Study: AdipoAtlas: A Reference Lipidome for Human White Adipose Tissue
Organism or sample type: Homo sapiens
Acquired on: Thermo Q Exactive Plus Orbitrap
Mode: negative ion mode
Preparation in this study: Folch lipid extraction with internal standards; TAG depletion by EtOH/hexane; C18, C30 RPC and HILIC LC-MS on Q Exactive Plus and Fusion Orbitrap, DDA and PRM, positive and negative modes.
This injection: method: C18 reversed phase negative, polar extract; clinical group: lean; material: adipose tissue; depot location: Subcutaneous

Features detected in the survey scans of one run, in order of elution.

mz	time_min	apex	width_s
160.976	24.48	1.9e5	4
594.842	24.48	5.1e4	20
444.890	24.49	1.5e5	24
138.860	24.49	9.4e4	24
556.873	24.50	4.4e4	20
776.813	24.50	4.0e4	9
588.897	24.51	9.6e5	22
656.884	24.51	4.9e5	21
510.881	24.51	4.4e5	21
578.868	24.51	3.5e5	20
582.880	24.51	2.9e5	22
650.867	24.51	2.0e5	21
714.843	24.51	1.5e5	19
792.859	24.51	1.5e5	20
604.871	24.51	1.4e5	22
512.878	24.51	1.3e5	22
718.855	24.51	1.2e5	19
580.865	24.51	1.2e5	18
634.890	24.51	8.9e4	21
786.842	24.51	8.5e4	17
263.877	24.51	6.7e4	18
605.887	24.51	5.6e4	21
702.877	24.51	5.5e4	20
420.899	24.51	5.2e4	21
725.875	24.51	4.7e4	18
854.829	24.51	4.6e4	19
116.921	24.51	4.5e4	24
708.825	24.51	4.4e4	20
428.961	24.51	4.3e4	25
496.948	24.51	4.3e4	17
624.861	24.51	3.9e4	18
307.922	24.51	3.8e4	22
527.871	24.51	3.7e4	18
530.866	24.51	3.7e4	23
918.805	24.51	3.6e4	18
158.975	24.52	4.9e5	25
536.884	24.52	1.7e5	22
566.902	24.52	1.5e5	22
436.876	24.52	8.6e4	23
500.852	24.52	8.4e4	22
364.877	24.52	7.4e4	25
640.838	24.52	6.2e4	19
850.818	24.52	5.9e4	17
458.868	24.52	5.3e4	22
265.875	24.52	4.9e4	12
434.862	24.52	4.4e4	22
716.839	24.52	4.2e4	19
537.900	24.53	7.9e4	20
333.938	24.54	1.3e5	24
352.912	24.54	9.5e4	25
265.950	24.54	8.1e4	23
579.872	24.54	3.8e4	17
511.884	24.55	3.9e4	21
648.852	24.55	6.6e4	19
570.836	24.55	4.9e4	17
928.834	24.55	4.5e4	19
662.829	24.55	3.9e4	21
498.915	24.56	1.6e5	26
469.912	24.56	8.7e4	22
181.976	24.57	4.0e4	3
112.999	24.58	4.0e4	23
128.035	24.64	7.1e4	408
181.976	24.64	4.7e4	5
160.976	24.68	2.3e5	16
205.014	24.68	8.4e4	5
204.017	24.68	6.4e4	19
104.021	24.69	5.6e4	26
205.014	24.72	7.5e4	4
115.920	24.74	1.6e5	3
204.124	24.74	1.3e5	20
187.942	24.74	9.1e4	449
133.012	24.76	5.6e4	19
115.920	24.78	1.6e5	3
205.014	24.79	8.0e4	10
181.976	24.80	4.2e4	10
160.976	24.80	2.3e5	8
228.963	24.80	1.1e5	17
181.976	24.87	3.7e4	2
181.976	24.89	4.3e4	11
160.976	24.94	2.2e5	5
662.829	24.97	4.7e4	114
165.979	24.98	2.1e5	172
714.843	24.98	1.5e5	158
115.920	24.99	2.8e5	13
134.865	24.99	9.6e5	9
160.976	25.07	2.1e5	6
181.976	25.08	4.1e4	3
360.974	25.12	6.8e4	164
292.986	25.16	6.0e4	237
181.976	25.16	3.8e4	4
578.868	25.17	3.8e5	158
918.805	25.17	3.9e4	24
580.865	25.18	1.3e5	156
725.875	25.18	4.3e4	157
137.024	25.22	1.0e5	360
160.976	25.26	2.1e5	9
116.921	25.26	4.6e4	159
500.852	25.27	1.0e5	156
724.872	25.30	2.8e5	158
579.872	25.30	4.6e4	36
716.839	25.30	4.6e4	59
638.824	25.30	4.5e4	37
160.976	25.38	2.1e5	3
160.976	25.43	2.2e5	9
181.976	25.44	4.5e4	16
181.976	25.46	4.7e4	6
160.976	25.58	2.0e5	3
181.976	25.58	4.3e4	4
704.814	25.59	4.8e4	122
181.976	25.64	3.9e4	3
181.976	25.68	5.2e4	6
230.900	25.69	5.6e4	122
115.920	25.71	3.2e5	46
624.861	25.73	4.3e4	63
444.891	25.74	1.6e5	160
511.884	25.76	5.0e4	13
250.964	25.76	7.1e4	262
443.897	25.76	4.7e4	157
556.873	25.77	5.6e4	157
306.919	25.81	8.0e5	164
238.931	25.81	6.3e5	346
376.903	25.81	1.8e5	160
860.846	25.81	9.0e4	158
318.952	25.81	8.0e4	329
228.902	25.81	7.8e4	160
391.896	25.81	4.0e4	102
115.920	25.82	3.1e5	17
646.856	25.82	2.5e5	157
521.913	25.82	1.5e5	161
170.944	25.82	1.4e5	199
568.840	25.82	9.5e4	155
298.887	25.82	8.3e4	160
636.827	25.82	6.1e4	155
564.936	25.82	4.3e4	59
157.012	25.84	1.7e5	440
158.975	25.85	4.8e5	36
138.019	25.85	7.7e4	583
226.963	25.85	4.3e4	124
648.852	25.86	8.0e4	157
160.976	25.87	2.2e5	18
160.976	25.91	2.1e5	3
401.925	25.94	1.1e5	159
434.862	25.94	5.7e4	158
160.976	25.97	2.0e5	4
160.976	26.02	1.9e5	3
374.906	26.04	5.4e5	162
102.957	26.06	5.9e5	355
333.938	26.06	1.6e5	160
526.855	26.06	7.0e4	156
308.916	26.07	2.6e5	163
570.836	26.07	6.1e4	107
488.886	26.07	5.5e4	159
459.884	26.08	3.7e4	158
181.976	26.08	4.3e4	6
115.920	26.13	2.9e5	10
657.888	26.13	6.7e4	158
850.818	26.13	5.8e4	157
181.976	26.18	4.2e4	9
160.976	26.20	2.0e5	2
375.910	26.20	3.9e4	136
299.919	26.21	5.7e4	354
469.912	26.24	9.7e4	158
244.888	26.27	3.9e4	110
115.920	26.28	3.0e5	17
181.976	26.33	5.1e4	7
160.976	26.39	2.2e5	5
496.949	26.39	4.9e4	157
112.987	26.40	7.4e4	7
510.881	26.49	4.6e5	159
129.976	26.49	3.8e5	168
139.007	26.49	2.9e5	139
512.878	26.49	1.5e5	159
502.849	26.49	7.8e4	154
160.976	26.50	2.3e5	6
605.887	26.50	7.3e4	157
403.883	26.51	3.8e4	99
112.983	26.52	5.7e4	14
115.920	26.53	3.0e5	6
594.842	26.53	6.9e4	159
205.014	26.53	4.4e4	21
527.871	26.55	3.9e4	148
160.976	26.57	2.1e5	5
296.890	26.59	1.3e5	158
101.934	26.59	4.0e4	141
160.976	26.62	2.0e5	3
181.976	26.62	5.1e4	6
302.899	26.62	3.8e4	92
364.877	26.65	8.2e4	157
181.976	26.65	3.7e4	3
772.802	26.67	4.0e4	20
442.893	26.69	5.2e5	161
228.963	26.69	1.2e5	120
428.961	26.69	5.0e4	159
104.954	26.70	2.3e5	355
160.976	26.72	2.2e5	7
240.928	26.72	2.2e5	168
146.966	26.79	1.0e5	121
181.976	26.79	3.6e4	8
121.913	26.80	3.8e4	110
323.909	26.81	4.3e4	156
